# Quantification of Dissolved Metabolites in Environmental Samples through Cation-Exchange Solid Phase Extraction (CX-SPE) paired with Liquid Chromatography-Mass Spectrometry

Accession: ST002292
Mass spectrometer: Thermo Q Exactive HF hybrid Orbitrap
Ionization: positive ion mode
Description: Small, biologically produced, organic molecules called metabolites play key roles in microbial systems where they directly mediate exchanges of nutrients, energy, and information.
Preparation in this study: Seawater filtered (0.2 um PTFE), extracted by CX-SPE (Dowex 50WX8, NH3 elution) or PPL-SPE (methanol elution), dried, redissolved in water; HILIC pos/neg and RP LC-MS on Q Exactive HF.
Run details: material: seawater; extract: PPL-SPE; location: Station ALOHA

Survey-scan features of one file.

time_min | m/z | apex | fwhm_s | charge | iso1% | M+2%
1.00 | 578.274 | 2.3e4 | 32 | - | - | -
1.02 | 91.042 | 2.6e4 | 74 | - | - | -
1.02 | 67.030 | 2.2e4 | 77 | - | - | -
1.04 | 90.011 | 2.0e4 | 12 | - | - | -
1.04 | 158.081 | 1.8e4 | 37 | - | - | -
1.05 | 315.301 | 2.9e4 | 77 | - | - | -
1.05 | 164.118 | 1.8e4 | 32 | - | - | -
1.07 | 139.050 | 3.3e4 | 86 | - | - | -
1.07 | 131.118 | 1.8e4 | 19 | - | - | -
1.08 | 447.160 | 3.4e4 | 57 | - | - | -
1.08 | 258.243 | 1.7e4 | 16 | - | - | -
1.08 | 204.125 | 1.7e4 | 6 | - | - | -
1.08 | 167.118 | 1.6e4 | 24 | - | - | -
1.10 | 312.276 | 4.5e4 | 87 | - | - | -
1.10 | 164.007 | 4.0e4 | 88 | - | - | -
1.10 | 214.127 | 2.6e4 | 82 | - | - | -
1.10 | 152.071 | 1.7e4 | 6 | - | - | -
1.10 | 256.264 | 1.7e4 | 21 | - | - | -
1.10 | 242.285 | 1.6e4 | 7 | - | - | -
1.12 | 656.253 | 3.3e4 | 50 | - | - | -
1.12 | 162.103 | 3.1e4 | 88 | - | - | -
1.12 | 180.113 | 1.8e4 | 46 | - | - | -
1.12 | 147.092 | 1.6e4 | 8 | - | - | -
1.12 | 191.129 | 1.6e4 | 18 | - | - | -
1.13 | 277.199 | 4.4e4 | 88 | - | - | -
1.13 | 615.261 | 2.7e4 | 81 | - | - | -
1.13 | 401.207 | 2.4e4 | 9 | - | - | -
1.13 | 226.122 | 2.3e4 | 25 | - | - | -
1.13 | 340.123 | 2.0e4 | 8 | - | - | -
1.13 | 314.179 | 1.9e4 | 56 | - | - | -
1.13 | 257.165 | 1.8e4 | 28 | - | - | -
1.13 | 297.192 | 1.6e4 | 15 | - | - | -
1.15 | 93.034 | 2.8e4 | 82 | - | - | -
1.15 | 391.190 | 2.4e4 | 83 | - | - | -
1.15 | 249.124 | 2.3e4 | 75 | - | - | -
1.15 | 141.114 | 2.0e4 | 11 | - | - | -
1.15 | 119.086 | 1.8e4 | 32 | - | - | -
1.16 | 193.095 | 6.5e4 | 91 | - | - | -
1.16 | 424.186 | 5.5e4 | 73 | - | - | -
1.16 | 112.095 | 1.9e4 | 29 | - | - | -
1.16 | 461.139 | 1.7e4 | 9 | - | - | -
1.16 | 251.223 | 1.7e4 | 19 | - | - | -
1.18 | 213.094 | 1.1e5 | 18 | - | - | -
1.18 | 198.185 | 2.8e4 | 67 | - | - | -
1.18 | 663.453 | 2.6e4 | 60 | - | - | -
1.18 | 141.066 | 2.2e4 | 22 | - | - | -
1.18 | 163.123 | 1.9e4 | 13 | - | - | -
1.20 | 143.154 | 1.8e4 | 10 | - | - | -
1.20 | 155.087 | 1.8e4 | 18 | - | - | -
1.21 | 150.113 | 2.5e4 | 62 | - | - | -
1.21 | 411.260 | 2.3e4 | 43 | - | - | -
1.21 | 410.374 | 2.2e4 | 14 | - | - | -
1.21 | 421.048 | 2.1e4 | 20 | - | - | -
1.21 | 211.169 | 1.9e4 | 7 | - | - | -
1.21 | 344.228 | 1.7e4 | 12 | - | - | -
1.23 | 446.168 | 6.2e4 | 73 | - | - | -
1.23 | 370.962 | 5.1e4 | 87 | - | - | -
1.23 | 412.390 | 3.7e4 | 84 | - | - | -
1.23 | 484.058 | 2.7e4 | 72 | - | - | -
1.23 | 382.201 | 1.9e4 | 21 | - | - | -
1.23 | 108.045 | 1.7e4 | 8 | - | - | -
1.23 | 294.206 | 1.7e4 | 10 | - | - | -
1.24 | 456.027 | 6.6e4 | 79 | - | - | -
1.24 | 512.504 | 2.9e4 | 81 | - | - | -
1.24 | 105.074 | 2.5e4 | 75 | - | - | -
1.24 | 228.215 | 1.7e4 | 4 | - | - | -
1.24 | 352.321 | 1.6e4 | 24 | - | - | -
1.26 | 251.991 | 5.0e4 | 85 | - | - | -
1.26 | 199.181 | 4.6e4 | 99 | - | - | -
1.26 | 220.169 | 2.2e4 | 51 | - | - | -
1.26 | 226.108 | 2.1e4 | 16 | - | - | -
1.26 | 166.086 | 2.0e4 | 30 | - | - | -
1.26 | 124.039 | 1.8e4 | 17 | - | - | -
1.26 | 182.118 | 1.7e4 | 11 | - | - | -
1.27 | 413.988 | 7.5e4 | 118 | - | - | -
1.27 | 292.015 | 5.5e4 | 80 | - | - | -
1.27 | 366.211 | 2.6e4 | 71 | - | - | -
1.27 | 381.110 | 2.0e4 | 16 | - | - | -
1.27 | 164.067 | 2.0e4 | 13 | - | - | -
1.27 | 179.064 | 2.0e4 | 10 | - | - | -
1.27 | 474.144 | 2.0e4 | 10 | - | - | -
1.27 | 230.118 | 2.0e4 | 24 | - | - | -
1.27 | 458.315 | 1.9e4 | 5 | - | - | -
1.27 | 432.388 | 1.8e4 | 15 | - | - | -
1.29 | 275.277 | 4.2e4 | 85 | - | - | -
1.29 | 158.118 | 2.1e4 | 28 | - | - | -
1.29 | 430.282 | 2.0e4 | 7 | - | - | -
1.29 | 289.176 | 1.7e4 | 15 | - | - | -
1.32 | 156.102 | 2.1e4 | 25 | - | - | -
1.34 | 493.327 | 2.3e4 | 34 | - | - | -
1.35 | 121.029 | 3.0e4 | 56 | - | - | -
1.37 | 628.194 | 4.1e4 | 5 | - | - | -
1.37 | 94.046 | 2.1e4 | 35 | - | - | -
1.37 | 663.453 | 2.0e4 | 9 | - | - | -
1.37 | 354.051 | 2.0e4 | 8 | - | - | -
1.37 | 384.978 | 1.9e4 | 10 | - | - | -
1.39 | 702.214 | 2.3e4 | 7 | - | - | -
1.40 | 554.177 | 3.5e4 | 6 | - | - | -
1.40 | 131.163 | 3.0e4 | 86 | - | - | -
1.40 | 251.985 | 2.2e4 | 22 | - | - | -
1.40 | 299.161 | 2.2e4 | 16 | - | - | -
1.40 | 227.183 | 2.2e4 | 32 | - | - | -
1.40 | 61.062 | 1.6e4 | 5 | - | - | -
1.42 | 536.166 | 2.8e4 | 9 | - | - | -
1.42 | 145.076 | 1.8e4 | 7 | - | - | -
1.42 | 202.108 | 1.7e4 | 9 | - | - | -
1.43 | 236.164 | 2.6e4 | 9 | - | - | -
1.46 | 393.286 | 3.1e4 | 10 | - | - | -
1.48 | 432.238 | 1.4e5 | 13 | 1 | 23 | -
1.48 | 460.271 | 1.4e5 | 27 | 1 | 26 | -
1.48 | 678.996 | 2.9e4 | 63 | - | - | -
1.50 | 415.212 | 1.4e5 | 16 | 1 | 29 | -
1.50 | 276.145 | 1.9e4 | 5 | - | - | -
1.51 | 255.159 | 7.6e4 | 8 | - | - | -
1.51 | 300.217 | 6.1e4 | 8 | - | - | -
1.51 | 200.201 | 5.9e4 | 13 | - | - | -
1.51 | 107.050 | 3.4e4 | 84 | - | - | -
1.51 | 218.211 | 2.3e4 | 42 | - | - | -
1.51 | 164.107 | 2.0e4 | 83 | - | - | -
1.53 | 253.122 | 8.9e4 | 13 | - | - | -
1.53 | 98.985 | 7.3e4 | 18 | - | - | -
1.56 | 293.196 | 1.1e5 | 11 | - | - | -
1.58 | 199.169 | 9.0e4 | 11 | - | - | -
1.58 | 384.296 | 6.2e4 | 12 | - | - | -
1.58 | 474.291 | 5.5e4 | 15 | - | - | -
1.58 | 202.180 | 5.5e4 | 7 | - | - | -
1.58 | 702.358 | 4.3e4 | 9 | - | - | -
1.58 | 271.202 | 4.0e4 | 7 | - | - | -
1.58 | 518.317 | 3.8e4 | 12 | - | - | -
1.58 | 388.254 | 3.4e4 | 5 | - | - | -
1.58 | 239.164 | 3.3e4 | 7 | - | - | -
1.58 | 439.209 | 3.2e4 | 11 | - | - | -
1.59 | 171.138 | 1.2e5 | 9 | - | - | -
1.59 | 195.138 | 1.0e5 | 13 | - | - | -
1.59 | 213.148 | 8.1e4 | 8 | - | - | -
1.59 | 149.133 | 3.7e4 | 5 | - | - | -
1.59 | 258.206 | 3.4e4 | 7 | - | - | -
1.61 | 101.060 | 1.2e5 | 12 | - | - | -
1.61 | 430.265 | 7.9e4 | 13 | - | - | -
1.61 | 235.154 | 6.6e4 | 8 | - | - | -
1.61 | 310.222 | 4.8e4 | 11 | - | - | -
1.61 | 257.186 | 4.7e4 | 5 | - | - | -
1.63 | 386.239 | 1.3e5 | 12 | - | - | -
1.63 | 216.159 | 1.0e5 | 11 | - | - | -
1.63 | 163.075 | 1.0e5 | 15 | - | - | -
1.63 | 191.164 | 7.1e4 | 9 | - | - | -
1.63 | 172.170 | 6.9e4 | 11 | - | - | -
1.63 | 119.086 | 6.8e4 | 10 | - | - | -
1.63 | 288.217 | 6.3e4 | 13 | - | - | -
1.63 | 658.332 | 6.0e4 | 10 | - | - | -
1.63 | 139.112 | 5.6e4 | 6 | - | - | -
1.63 | 285.105 | 5.6e4 | 10 | - | - | -
1.63 | 444.243 | 5.2e4 | 6 | - | - | -
1.63 | 135.117 | 4.8e4 | 7 | - | - | -
1.63 | 286.249 | 4.3e4 | 14 | - | - | -
1.63 | 454.207 | 4.2e4 | 10 | - | - | -
1.63 | 211.169 | 3.7e4 | 9 | - | - | -
1.63 | 192.115 | 3.4e4 | 6 | - | - | -
1.63 | 318.170 | 3.2e4 | 13 | - | - | -
1.63 | 569.314 | 3.0e4 | 8 | - | - | -
1.64 | 181.122 | 1.5e5 | 11 | - | - | -
1.64 | 185.117 | 1.4e5 | 9 | - | - | -
1.66 | 239.128 | 1.1e5 | 25 | - | - | -
1.66 | 225.148 | 1.1e5 | 16 | - | - | -
1.66 | 446.296 | 9.3e4 | 14 | - | - | -
1.66 | 149.096 | 8.4e4 | 31 | - | - | -
1.66 | 207.138 | 8.1e4 | 17 | - | - | -
1.66 | 227.128 | 7.9e4 | 31 | - | - | -
1.66 | 230.175 | 6.8e4 | 10 | - | - | -
1.66 | 316.212 | 6.7e4 | 14 | - | - | -
1.66 | 179.143 | 4.3e4 | 8 | - | - | -
1.67 | 113.060 | 1.5e5 | 12 | - | - | -
1.67 | 207.159 | 1.5e5 | 9 | - | - | -
1.67 | 202.144 | 1.3e5 | 10 | - | - | -
1.67 | 568.310 | 1.2e5 | 17 | - | - | -
1.67 | 570.279 | 1.1e5 | 9 | - | - | -
1.67 | 326.254 | 1.1e5 | 12 | - | - | -
1.67 | 482.255 | 1.0e5 | 14 | - | - | -
1.67 | 192.138 | 9.4e4 | 15 | - | - | -
1.67 | 135.081 | 9.3e4 | 11 | - | - | -
1.67 | 173.081 | 9.2e4 | 11 | - | - | -
1.67 | 209.154 | 8.3e4 | 22 | - | - | -
1.67 | 177.091 | 6.9e4 | 16 | - | - | -
1.67 | 183.138 | 6.8e4 | 8 | - | - | -
1.67 | 257.057 | 6.4e4 | 9 | - | - | -
1.67 | 163.112 | 6.3e4 | 8 | - | - | -
1.67 | 270.170 | 5.7e4 | 17 | - | - | -
1.67 | 224.186 | 5.2e4 | 5 | - | - | -
1.67 | 105.034 | 4.6e4 | 14 | - | - | -
1.69 | 147.102 | 1.5e5 | 7 | - | - | -
1.69 | 150.128 | 1.5e5 | 9 | - | - | -
1.69 | 97.065 | 1.2e5 | 9 | - | - | -
1.69 | 274.201 | 1.1e5 | 13 | - | - | -
1.69 | 123.117 | 1.1e5 | 10 | - | - | -
1.69 | 144.138 | 1.1e5 | 10 | - | - | -
1.69 | 107.086 | 9.9e4 | 15 | - | - | -
1.69 | 315.111 | 9.8e4 | 10 | - | - | -
1.69 | 380.206 | 9.6e4 | 29 | - | - | -
1.69 | 234.134 | 9.5e4 | 11 | - | - | -
1.69 | 614.306 | 8.7e4 | 11 | - | - | -
